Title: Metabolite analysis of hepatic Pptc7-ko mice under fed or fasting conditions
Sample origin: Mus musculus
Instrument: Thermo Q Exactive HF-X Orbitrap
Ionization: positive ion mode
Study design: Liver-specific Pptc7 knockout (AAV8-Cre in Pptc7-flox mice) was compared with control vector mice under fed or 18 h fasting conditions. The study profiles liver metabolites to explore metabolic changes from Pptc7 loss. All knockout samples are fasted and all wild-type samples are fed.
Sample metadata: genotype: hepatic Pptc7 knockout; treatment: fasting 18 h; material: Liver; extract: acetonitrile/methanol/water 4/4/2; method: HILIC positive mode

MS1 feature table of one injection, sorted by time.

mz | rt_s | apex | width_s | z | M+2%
173.0918 | 646 | 6.3e5 | 4 | - | -
255.0641 | 646 | 6.0e5 | 4 | - | -
205.0815 | 646 | 5.5e5 | 3 | - | -
241.0483 | 646 | 4.9e5 | 4 | - | -
352.0542 | 646 | 4.6e5 | 6 | - | -
191.0400 | 646 | 4.6e5 | 4 | - | -
722.5081 | 646 | 3.7e5 | 6 | - | -
219.1345 | 646 | 3.4e5 | 11 | - | -
185.0320 | 646 | 3.3e5 | 3 | - | -
791.5098 | 646 | 2.8e5 | 3 | - | -
133.0737 | 647 | 1.0e6 | 4 | - | -
90.0917 | 647 | 5.3e5 | 8 | - | -
105.1106 | 648 | 9.1e5 | 20 | - | -
150.0945 | 648 | 6.1e5 | 12 | - | -
212.1002 | 648 | 4.0e5 | 4 | - | -
246.1444 | 648 | 3.3e5 | 6 | - | -
178.9924 | 648 | 2.9e5 | 3 | - | -
100.0872 | 648 | 1.5e6 | 11 | - | -
274.2735 | 648 | 7.3e5 | 29 | - | -
620.0991 | 648 | 6.0e5 | 4 | - | -
261.1262 | 648 | 5.6e5 | 12 | - | -
144.9820 | 648 | 4.2e5 | 7 | - | -
370.0973 | 648 | 3.0e5 | 3 | - | -
381.1584 | 649 | 2.2e6 | 8 | 1 | -
304.2992 | 649 | 1.1e6 | 132 | - | -
316.8070 | 649 | 7.8e5 | 4 | - | -
319.5831 | 649 | 7.5e5 | 4 | - | -
104.9925 | 649 | 6.4e5 | 6 | - | -
86.0605 | 649 | 4.6e5 | 4 | - | -
240.0948 | 649 | 4.3e5 | 2 | - | -
474.1446 | 649 | 3.4e5 | 4 | - | -
401.0603 | 649 | 3.2e5 | 3 | - | -
243.1085 | 649 | 3.0e5 | 10 | - | -
340.1724 | 649 | 2.9e5 | 4 | - | -
396.1676 | 649 | 3.3e6 | 4 | 1 | -
233.1128 | 649 | 2.7e6 | 5 | 1 | -
130.0608 | 649 | 1.8e6 | 3 | - | -
218.1132 | 649 | 1.2e6 | 3 | - | -
74.0970 | 649 | 1.0e6 | 17 | - | -
394.1519 | 649 | 7.5e5 | 10 | - | -
317.8294 | 649 | 4.3e5 | 6 | - | -
259.1172 | 649 | 3.4e5 | 4 | - | -
128.0818 | 649 | 3.3e5 | 4 | - | -
348.2010 | 650 | 3.0e6 | 6 | 1 | -
318.5582 | 650 | 1.4e6 | 3 | - | -
317.8182 | 650 | 1.1e6 | 3 | - | -
260.0944 | 650 | 6.8e5 | 8 | - | -
316.5392 | 650 | 4.1e5 | 5 | - | -
192.0240 | 650 | 3.3e5 | 6 | - | -
315.8065 | 650 | 2.9e5 | 5 | - | -
874.1439 | 650 | 2.9e5 | 6 | - | -
244.0746 | 650 | 2.8e5 | 7 | - | -
380.1544 | 650 | 2.3e6 | 15 | - | -
347.1555 | 650 | 2.1e6 | 3 | - | -
106.0499 | 650 | 8.5e5 | 2 | - | -
611.0252 | 650 | 7.7e5 | 5 | - | -
147.9419 | 650 | 7.6e5 | 4 | - | -
590.0463 | 650 | 6.6e5 | 4 | - | -
576.0732 | 650 | 4.4e5 | 6 | - | -
227.0334 | 650 | 3.0e5 | 6 | - | -
261.1010 | 650 | 2.8e5 | 4 | - | -
699.1148 | 651 | 7.3e5 | 4 | - | -
332.1557 | 651 | 4.9e5 | 4 | - | -
274.1756 | 651 | 3.1e5 | 5 | - | -
576.1969 | 651 | 2.9e5 | 2 | - | -
809.0104 | 651 | 1.3e6 | 3 | 1 | -
87.0557 | 651 | 6.7e5 | 4 | - | -
345.1738 | 651 | 3.4e5 | 7 | - | -
187.1074 | 652 | 3.7e6 | 6 | 1 | -
97.0287 | 652 | 1.7e6 | 4 | - | -
642.0932 | 652 | 8.4e5 | 3 | - | -
567.0616 | 652 | 6.4e5 | 4 | - | -
292.1207 | 652 | 5.5e5 | 5 | - | -
80.0500 | 652 | 4.7e5 | 5 | - | -
605.0155 | 652 | 3.4e5 | 4 | - | -
116.0343 | 652 | 3.2e5 | 6 | - | -
552.0618 | 653 | 2.8e6 | 4 | 1 | -
144.1017 | 653 | 1.9e6 | 8 | 1 | -
175.0823 | 653 | 1.7e6 | 4 | - | -
331.1855 | 653 | 1.6e6 | 5 | 1 | -
810.5047 | 653 | 1.1e6 | 4 | 1 | -
426.9905 | 653 | 1.0e6 | 6 | - | -
189.0867 | 653 | 9.6e5 | 6 | - | -
85.0288 | 653 | 9.2e5 | 4 | - | -
247.1284 | 653 | 8.7e5 | 4 | - | -
147.6202 | 653 | 7.5e5 | 5 | - | -
148.5023 | 653 | 7.5e5 | 4 | - | -
125.0709 | 653 | 6.9e5 | 7 | - | -
315.1293 | 653 | 6.4e5 | 6 | - | -
249.1076 | 653 | 5.9e5 | 5 | - | -
672.1034 | 653 | 4.8e5 | 3 | - | -
150.0757 | 653 | 3.4e5 | 4 | - | -
270.0636 | 653 | 3.4e5 | 4 | - | -
328.1383 | 653 | 3.4e5 | 5 | - | -
172.0601 | 653 | 3.3e5 | 5 | - | -
759.5710 | 653 | 2.8e5 | 11 | - | -
149.0573 | 653 | 1.4e6 | 6 | - | -
131.0337 | 653 | 8.9e5 | 5 | - | -
164.0553 | 653 | 3.8e5 | 11 | - | -
254.0688 | 653 | 3.8e5 | 5 | - | -
